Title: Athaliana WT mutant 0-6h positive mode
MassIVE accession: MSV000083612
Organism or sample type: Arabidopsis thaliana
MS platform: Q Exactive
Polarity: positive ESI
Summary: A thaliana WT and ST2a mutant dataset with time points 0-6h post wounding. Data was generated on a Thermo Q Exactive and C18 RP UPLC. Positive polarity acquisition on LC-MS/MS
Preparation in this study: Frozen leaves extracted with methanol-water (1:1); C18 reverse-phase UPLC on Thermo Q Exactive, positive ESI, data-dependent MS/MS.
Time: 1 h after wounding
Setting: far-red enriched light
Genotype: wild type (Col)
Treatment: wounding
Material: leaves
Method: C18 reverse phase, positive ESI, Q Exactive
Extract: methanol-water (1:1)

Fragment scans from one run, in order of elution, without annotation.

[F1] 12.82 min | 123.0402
50.9087;1 / 55.9165;2 / 56.9654;100 / 58.9615;1 / 59.0070;2 / 67.0548;1 / 68.0122;3 / 70.0132;20 / 71.0111;2 / 79.0184;63 / 79.0548;2 / 80.0164;3 / 80.0205;2 / 80.0500;3 / 81.0451;3 / 81.0704;5 / 82.0142;2 / 82.0228;4 / 86.8694;2 / 88.0236;8 / 91.0247;3 / 91.0279;9 / 95.0493;2 / 100.0247;20 / 100.9136;1 / 102.0342;4 / 103.0244;2 / 116.9461;1 / 118.0350;7 / 123.0404;4

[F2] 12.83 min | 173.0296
56.9654;1 / 60.9871;7 / 78.9975;9 / 80.9931;8 / 90.9036;6 / 97.0079;13 / 99.0036;48 / 104.0089;6 / 117.0697;1 / 120.0237;3 / 122.0193;100 / 128.9512;1 / 129.0700;1 / 131.0856;1 / 132.0035;18 / 145.0351;12 / 149.9404;4 / 150.0140;88 / 173.0299;18

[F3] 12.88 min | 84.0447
55.9225;1 / 56.0501;20 / 57.0535;2 / 84.0449;100

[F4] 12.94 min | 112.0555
58.9614;3 / 59.9309;6 / 66.0878;2 / 70.0657;15 / 71.0609;3 / 79.9970;6 / 80.0349;9 / 85.0765;3 / 89.0024;100 / 89.0400;16 / 93.9715;3 / 98.0076;24 / 100.0247;9

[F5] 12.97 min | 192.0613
68.9433;5 / 68.9526;5 / 68.9827;22 / 82.0142;16 / 84.0678;1 / 84.9615;1 / 86.9931;32 / 91.0776;1 / 100.0247;41 / 105.0035;33 / 108.9046;1 / 110.0087;11 / 118.0350;9 / 118.9839;2 / 123.0138;2 / 123.0406;5 / 123.9644;2 / 128.0193;100 / 136.0613;1 / 141.0509;1 / 141.9589;1 / 146.0296;15 / 151.0350;23 / 154.9073;1 / 164.1344;1 / 165.9836;1 / 169.0457;2

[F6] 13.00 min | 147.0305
51.9150;2 / 55.0548;5 / 56.0582;6 / 60.9871;11 / 61.0113;4 / 62.0146;2 / 64.9278;83 / 78.9975;10 / 80.8999;2 / 83.0689;3 / 91.0545;3 / 97.0078;19 / 97.0538;2 / 97.0569;2 / 99.0036;3 / 99.0635;2 / 105.0702;3 / 105.9540;8 / 110.1185;2 / 119.0857;3 / 120.0237;3 / 122.0193;5 / 123.9643;61 / 124.0149;100 / 142.0253;12 / 147.0306;25

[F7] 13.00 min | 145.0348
56.9447;1 / 60.9870;5 / 62.9297;90 / 75.0266;3 / 78.9975;7 / 93.0370;6 / 94.0067;1 / 94.1018;1 / 97.0079;12 / 97.0550;1 / 99.0036;2 / 99.0447;1 / 103.9557;8 / 104.0089;1 / 116.0528;1 / 120.0237;1 / 121.9662;100 / 122.0193;31 / 131.9619;1 / 145.0350;7

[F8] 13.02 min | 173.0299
60.9871;8 / 62.9310;1 / 70.0569;1 / 78.9975;8 / 80.9931;7 / 86.0969;1 / 90.9037;6 / 93.0369;1 / 97.0079;13 / 99.0036;48 / 100.0247;2 / 103.0325;2 / 104.0089;4 / 107.0779;1 / 120.0235;2 / 120.0919;1 / 122.0193;100 / 126.9982;2 / 131.0854;2 / 132.0034;18 / 145.0350;16 / 148.0509;1 / 149.9403;2 / 150.0140;80 / 173.0299;19

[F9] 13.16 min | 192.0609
60.0678;1 / 68.9318;1 / 68.9432;9 / 68.9526;5 / 68.9827;18 / 82.0142;17 / 84.9319;1 / 86.9931;34 / 93.1247;1 / 93.9271;1 / 100.0246;43 / 105.0034;34 / 105.0700;2 / 110.0088;12 / 118.0349;11 / 123.0138;2 / 123.0404;6 / 123.9644;5 / 128.0192;100 / 141.0510;2 / 146.0294;17 / 151.0350;27 / 169.0344;2 / 169.0458;2

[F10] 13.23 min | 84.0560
56.0501;94 / 57.0341;4 / 57.0535;14 / 84.0561;100

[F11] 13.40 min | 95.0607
54.0344;3 / 60.9959;2 / 63.0232;20 / 65.0392;1 / 67.0548;3 / 68.0501;2 / 72.0284;100 / 81.0337;4 / 83.0379;2 / 84.0118;3 / 95.0606;5

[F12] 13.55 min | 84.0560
56.0501;100 / 57.0534;13 / 58.8939;5 / 80.9324;5 / 84.0561;98

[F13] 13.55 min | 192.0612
55.0549;2 / 56.9654;17 / 57.0705;2 / 64.9278;2 / 68.9433;7 / 68.9527;2 / 68.9827;17 / 82.0142;12 / 86.9932;29 / 91.0546;3 / 93.0340;2 / 93.0704;3 / 100.0246;44 / 105.0035;38 / 105.0338;3 / 105.0703;3 / 107.0256;5 / 107.0859;3 / 110.0088;11 / 116.0306;3 / 118.0351;12 / 119.0017;2 / 123.0114;3 / 123.0145;2 / 123.0405;7 / 123.9645;3 / 128.0193;100 / 130.0412;2 / 139.1413;2 / 141.0509;2 / 146.0297;18 / 151.0351;27 / 160.0702;3 / 165.9742;2 / 169.0348;2 / 169.0457;3

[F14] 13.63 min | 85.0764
53.9989;4 / 58.0658;14 / 68.0501;14 / 85.0765;100

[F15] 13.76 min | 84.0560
56.0501;91 / 57.0341;5 / 57.0535;25 / 65.8902;4 / 84.0561;100

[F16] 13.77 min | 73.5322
51.2544;10 / 52.3738;11 / 54.4289;12 / 56.0501;100 / 59.6918;10 / 62.3247;10 / 66.2718;9

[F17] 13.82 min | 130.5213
50.0774;4 / 66.8907;5 / 67.9354;60 / 68.9431;6 / 71.0548;4 / 75.1093;4 / 76.0021;17 / 77.9993;10 / 82.0530;11 / 84.0812;10 / 85.0073;100 / 87.0045;20 / 108.0230;29 / 110.0201;7 / 113.9639;23 / 126.9719;47

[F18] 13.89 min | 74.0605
56.0501;26 / 57.0341;2 / 74.0606;100

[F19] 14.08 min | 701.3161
182.0836;9 / 183.0914;8 / 195.0914;17 / 196.0994;20 / 197.1071;15 / 207.0913;12 / 208.0993;11 / 209.1070;23 / 210.1149;26 / 210.1269;14 / 211.0863;8 / 211.1227;20 / 221.1070;18 / 222.1149;9 / 223.0860;9 / 223.1226;21 / 224.0940;14 / 225.1019;11 / 225.1382;33 / 226.1460;17 / 235.1225;14 / 236.1307;7 / 237.1382;26 / 238.1098;8 / 239.1176;17 / 251.1171;9 / 253.1331;100 / 254.1409;26 / 265.1335;8 / 268.1564;34 / 269.1642;37 / 295.1438;8 / 297.1591;41 / 605.2375;9 / 637.2651;13 / 669.2910;36

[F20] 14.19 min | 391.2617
67.0548;35 / 79.0547;52 / 81.0703;46 / 91.0546;82 / 93.0703;45 / 95.0495;76 / 95.0859;21 / 105.0701;100 / 107.0857;24 / 117.0702;28 / 119.0856;54 / 121.1013;31 / 128.0622;39 / 129.0699;31 / 131.0856;34 / 141.0697;28 / 142.0775;37 / 143.0854;41 / 145.1010;40 / 155.0854;30 / 156.0930;28 / 157.1010;45 / 165.0696;28 / 167.0854;34 / 169.1009;32 / 171.1164;26 / 179.0856;32 / 181.1009;32 / 183.1165;25 / 192.0931;27 / 193.1009;38 / 195.1166;35 / 197.1321;26 / 207.1165;30 / 209.1320;22 / 391.2624;56

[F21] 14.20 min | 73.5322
55.1224;9 / 56.0501;100

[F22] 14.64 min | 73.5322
50.0709;6 / 54.1717;6 / 56.0501;100 / 62.3887;5 / 64.8715;5 / 66.6481;5 / 68.2311;6 / 71.6607;6

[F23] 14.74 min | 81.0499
55.0549;12 / 55.3685;2 / 56.0501;100 / 63.5770;3 / 65.3008;3

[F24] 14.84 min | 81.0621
55.0549;14 / 55.4478;2 / 56.0501;100 / 57.3900;2 / 71.3595;3 / 77.9739;3 / 78.6711;3 / 79.5010;3

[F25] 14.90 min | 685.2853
134.0600;20 / 209.1069;21 / 225.1020;26 / 237.1019;34 / 251.0810;22 / 265.0966;23 / 272.1178;23 / 300.1124;53 / 301.1206;27 / 309.0863;25 / 312.1124;23 / 313.1199;28 / 314.1283;51 / 315.1360;23 / 325.1184;31 / 326.1282;22 / 328.1433;33 / 340.1075;23 / 341.1149;25 / 342.1231;36 / 354.1228;37 / 356.1384;29 / 416.1607;40 / 430.1742;32 / 431.1833;23 / 442.1753;23 / 444.1548;100 / 458.1697;24 / 459.1788;29 / 470.1698;31 / 476.2176;30 / 486.1654;32 / 491.2044;28 / 502.1965;51 / 530.1917;30 / 546.1866;21

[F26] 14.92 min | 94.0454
53.0192;1 / 53.0393;1 / 62.0244;26 / 71.0297;100 / 80.0348;6 / 82.0143;4 / 83.0394;1 / 94.0454;4

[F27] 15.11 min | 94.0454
59.0576;1 / 62.0244;22 / 71.0296;100 / 80.0349;3 / 82.0142;2 / 94.0453;5

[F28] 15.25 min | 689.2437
81.0704;6 / 91.0546;5 / 184.0730;13 / 383.1124;11 / 384.1193;15 / 385.1284;7 / 396.1205;7 / 397.1291;23 / 398.1362;30 / 399.1439;29 / 400.1493;12 / 411.1447;12 / 412.1522;21 / 413.1597;28 / 414.1681;9 / 425.1596;6 / 426.1674;7 / 427.1391;8 / 427.1751;16 / 428.1817;9 / 441.1548;10 / 442.1629;7 / 455.1703;14 / 456.1751;8 / 483.1663;13 / 484.1692;7 / 527.1553;13 / 539.1934;10 / 543.2229;10 / 571.2180;100 / 601.2283;8 / 602.2370;36 / 615.2056;5 / 629.2233;60 / 630.2262;55 / 657.2188;14

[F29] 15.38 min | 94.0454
52.0189;2 / 58.9368;1 / 62.0244;29 / 67.0297;1 / 67.0547;3 / 71.0296;100 / 80.0349;5 / 82.0143;2 / 94.0454;7

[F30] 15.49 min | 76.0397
57.0207;1 / 58.0293;19 / 58.0657;12 / 58.0903;1 / 59.0372;68 / 59.9937;1 / 76.0398;100

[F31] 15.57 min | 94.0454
52.0188;3 / 62.0244;24 / 67.0548;3 / 68.0499;2 / 71.0296;100 / 75.9243;2 / 80.0349;3 / 82.0141;3 / 94.0454;6

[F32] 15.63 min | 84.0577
55.0405;2 / 56.0501;100 / 57.0535;97 / 71.0223;2 / 78.1108;2 / 84.0561;71

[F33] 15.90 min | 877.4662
71.0109;3 / 86.0968;4 / 98.9845;4 / 125.0003;3 / 137.8754;3 / 184.0732;12 / 217.9233;7 / 333.1514;4 / 356.8531;3 / 373.3387;3 / 445.8939;3 / 456.9491;3 / 477.8564;3 / 553.2410;11 / 578.1826;3 / 579.8081;3 / 581.2711;4 / 784.5114;4 / 846.1190;3 / 874.8474;3 / 875.0611;3 / 877.4693;100

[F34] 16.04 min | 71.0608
50.4813;2 / 52.7136;1 / 54.0345;11 / 56.0501;10 / 58.2811;2 / 66.6636;1 / 71.0609;100

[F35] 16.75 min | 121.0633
52.0188;2 / 53.0267;1 / 53.0392;2 / 54.0344;3 / 67.0297;1 / 67.0548;1 / 68.0500;1 / 79.0295;1 / 80.0081;2 / 80.0374;3 / 80.0500;4 / 81.0452;100 / 93.0450;2 / 94.0405;2 / 94.0529;2 / 94.0654;4 / 104.0497;1 / 105.0450;1 / 106.0402;5 / 106.0527;2 / 121.0635;45

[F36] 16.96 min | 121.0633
52.0188;2 / 53.0393;2 / 54.0344;3 / 67.0297;2 / 67.0422;1 / 68.0500;1 / 79.0296;1 / 80.0080;2 / 80.0374;4 / 80.0500;5 / 81.0452;100 / 93.0451;2 / 94.0403;1 / 94.0529;2 / 94.0654;4 / 106.0401;5 / 106.0527;2 / 121.0635;44

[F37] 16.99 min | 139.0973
54.0345;11 / 55.0549;12 / 56.0375;7 / 56.0501;25 / 57.0454;10 / 57.0535;7 / 68.0500;11 / 69.0453;13 / 70.0657;24 / 71.0609;8 / 72.0814;14 / 80.0499;18 / 81.0452;20 / 83.0609;19 / 84.0560;8 / 94.0655;13 / 95.0607;22 / 96.0560;21 / 96.0684;6 / 96.0811;20 / 97.0637;30 / 97.0763;34 / 98.0477;6 / 98.0715;17 / 98.0796;10 / 98.0966;7 / 107.0605;6 / 109.0762;8 / 110.0715;10 / 111.0917;12 / 112.0870;12 / 122.0713;46 / 122.0793;8 / 122.0964;8 / 124.0506;10 / 139.0976;100

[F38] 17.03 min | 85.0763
58.0658;10 / 68.0500;17 / 73.0124;2 / 85.0765;100

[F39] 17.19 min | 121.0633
52.0188;2 / 53.0266;1 / 53.0392;2 / 54.0344;3 / 67.0297;1 / 68.0500;1 / 79.0295;1 / 80.0080;2 / 80.0373;4 / 80.0499;4 / 81.0452;100 / 93.0451;3 / 94.0403;1 / 94.0529;2 / 94.0654;4 / 104.0498;1 / 105.0449;1 / 106.0402;5 / 106.0527;2 / 121.0635;42

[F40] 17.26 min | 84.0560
53.0028;1 / 56.0501;71 / 57.0535;100 / 84.0561;34
